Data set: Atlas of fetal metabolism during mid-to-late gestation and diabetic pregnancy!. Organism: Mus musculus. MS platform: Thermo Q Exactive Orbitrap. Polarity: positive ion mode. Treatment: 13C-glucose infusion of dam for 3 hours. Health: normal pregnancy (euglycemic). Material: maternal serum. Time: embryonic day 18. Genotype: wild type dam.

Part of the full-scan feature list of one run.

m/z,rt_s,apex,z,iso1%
167.154,11,3.3e4,-,-
213.147,21,4.5e3,-,-
190.143,24,4.8e3,-,-
216.195,24,4.7e3,-,-
118.082,24,3.5e3,-,-
204.159,28,5.6e3,-,-
300.927,28,5.3e3,-,-
359.120,28,5.3e3,-,-
147.076,28,4.2e3,-,-
117.091,35,3.9e3,-,-
157.169,38,4.5e4,1,9
193.143,38,4.3e3,-,-
143.070,41,4.2e3,-,-
201.184,41,4.2e3,-,-
338.882,49,5.0e3,-,-
210.071,49,4.2e3,-,-
131.106,49,3.6e3,-,-
315.252,55,5.3e3,-,-
478.026,55,4.7e3,-,-
212.137,59,1.6e4,-,-
134.081,59,5.0e3,-,-
399.211,59,4.2e3,-,-
212.175,62,5.7e4,-,-
313.982,62,5.3e3,-,-
122.096,62,4.6e3,-,-
138.054,62,4.5e3,-,-
239.128,62,4.5e3,-,-
424.361,62,4.1e3,-,-
205.118,62,3.9e3,-,-
212.060,66,5.8e4,1,8
202.068,66,7.8e3,-,-
405.221,66,5.4e3,-,-
215.157,66,4.8e3,-,-
239.235,66,4.4e3,-,-
410.182,66,4.2e3,-,-
150.076,66,4.2e3,-,-
215.138,66,4.0e3,-,-
262.123,69,6.3e3,-,-
382.039,69,6.0e3,-,-
212.105,73,4.1e4,-,-
122.027,73,7.1e3,-,-
315.157,76,7.7e4,-,-
186.106,76,7.7e3,-,-
288.938,86,3.2e5,-,-
484.786,86,2.4e5,-,-
317.195,86,1.8e5,-,-
379.208,88,3.7e5,-,-
557.502,88,3.5e5,-,-
422.591,88,3.4e5,-,-
324.419,88,3.3e5,-,-
434.030,88,3.3e5,-,-
280.184,88,3.3e5,-,-
347.225,88,3.2e5,-,-
324.620,88,3.2e5,-,-
332.871,88,3.0e5,-,-
391.744,88,2.9e5,-,-
309.523,88,2.8e5,-,-
478.973,88,2.8e5,3,85
356.908,88,2.2e5,-,-
804.550,91,3.8e5,1,68
92.732,91,3.6e5,-,-
84.396,91,3.3e5,-,-
667.947,91,3.1e5,-,-
724.963,91,2.9e5,-,-
343.197,91,2.8e5,-,-
526.429,91,2.3e5,-,-
680.478,91,2.1e5,-,-
498.802,91,2.0e5,-,-
85.507,91,1.6e5,-,-
444.330,94,3.7e5,-,-
522.246,94,3.4e5,-,-
471.305,94,3.4e5,-,-
525.352,94,3.2e5,-,-
463.781,94,2.9e5,-,-
576.869,94,2.8e5,-,-
391.283,94,2.5e5,-,-
532.383,94,2.5e5,-,-
392.768,94,2.4e5,-,-
87.063,94,2.0e5,-,-
72.044,97,3.7e5,-,-
419.773,97,3.5e5,-,-
350.325,97,3.4e5,-,-
703.573,97,3.4e5,-,-
341.315,97,3.4e5,-,-
70.065,97,2.8e5,-,-
347.289,97,2.7e5,-,-
430.242,97,2.6e5,-,-
141.136,97,2.3e5,-,-
70.820,97,2.1e5,-,-
732.433,97,2.0e5,-,-
400.304,97,1.9e5,-,-
226.216,100,3.5e5,-,-
301.201,100,3.4e5,-,-
283.313,100,3.0e5,-,-
196.169,100,3.0e5,-,-
561.677,100,2.9e5,-,-
319.185,100,2.7e5,-,-
242.509,100,2.6e5,-,-
296.294,100,2.5e5,-,-
742.551,100,2.4e5,-,-
304.247,100,2.2e5,-,-
399.142,100,1.8e5,-,-
563.462,102,3.8e5,-,-
314.195,102,3.7e5,-,-
404.420,102,3.3e5,-,-
280.326,102,3.0e5,-,-
280.233,102,3.0e5,-,-
404.111,102,2.9e5,-,-
280.198,102,2.9e5,-,-
265.106,102,2.5e5,-,-
299.361,102,2.2e5,-,-
128.107,102,1.8e5,-,-
300.288,105,3.7e5,-,-
153.090,105,3.6e5,-,-
191.164,105,3.5e5,-,-
111.080,105,3.2e5,-,-
237.148,105,3.1e5,-,-
143.106,105,3.0e5,-,-
424.340,105,2.9e5,-,-
213.148,105,2.8e5,-,-
385.163,105,2.8e5,-,-
199.168,105,2.1e5,-,-
214.179,108,3.8e5,-,-
292.239,108,3.5e5,-,-
246.169,108,3.4e5,-,-
239.163,108,3.2e5,-,-
564.202,108,3.2e5,-,-
107.070,108,3.1e5,-,-
169.122,108,3.0e5,-,-
365.299,108,2.7e5,-,-
172.169,108,2.5e5,-,-
229.142,108,2.3e5,-,-
125.096,108,2.3e5,-,-
288.179,108,2.1e5,-,-
123.080,111,3.6e5,-,-
199.144,111,3.6e5,-,-
264.208,111,3.6e5,-,-
324.200,111,3.4e5,-,-
266.159,111,3.3e5,-,-
278.159,111,3.0e5,-,-
216.195,111,2.6e5,-,-
173.116,111,2.3e5,-,-
157.085,111,2.1e5,-,-
127.111,111,2.1e5,-,-
258.169,111,2.0e5,-,-
141.090,113,3.8e5,-,-
221.164,113,3.6e5,-,-
149.117,113,3.5e5,-,-
224.164,113,2.9e5,-,-
453.403,113,2.9e5,-,-
210.148,113,2.8e5,-,-
258.270,113,2.1e5,-,-
433.148,113,2.0e5,-,-
626.476,113,1.9e5,-,-
202.216,113,1.8e5,-,-
182.153,116,3.7e5,-,-
274.164,116,3.5e5,-,-
516.297,116,2.8e5,-,-
292.211,116,2.7e5,-,-
441.330,116,2.5e5,-,-
186.112,116,2.4e5,-,-
89.060,116,2.2e5,-,-
872.765,116,1.9e5,-,-
250.200,116,1.9e5,-,-
220.153,116,1.8e5,-,-
228.159,119,3.1e5,-,-
167.106,119,2.2e5,-,-
216.159,119,2.1e5,-,-
217.159,119,1.7e5,-,-
250.164,119,1.5e5,-,-
302.159,122,3.4e5,-,-
138.127,122,3.2e5,-,-
244.153,122,2.9e5,-,-
302.244,122,2.9e5,-,-
233.128,122,2.8e5,-,-
172.096,122,2.4e5,-,-
395.362,124,2.0e5,-,-
170.096,124,1.7e5,-,-
175.089,124,1.4e5,-,-
342.310,127,3.3e5,-,-
192.198,127,2.8e5,-,-
247.053,127,2.2e5,-,-
146.060,127,1.3e5,-,-
441.150,127,1.2e5,-,-
585.530,127,9.4e4,-,-
146.117,130,3.6e5,-,-
328.339,130,1.4e5,-,-
873.770,130,1.2e5,-,-
137.080,130,9.5e4,-,-
127.111,130,8.9e4,-,-
156.101,133,2.8e5,-,-
209.058,133,1.5e5,-,-
194.117,133,1.2e5,-,-
282.109,133,8.1e4,-,-
222.052,136,3.4e5,-,-
173.128,136,2.7e5,-,-
590.358,136,2.2e5,1,36
162.112,136,2.1e5,-,-
251.048,136,1.8e5,-,-
143.081,136,1.6e5,-,-
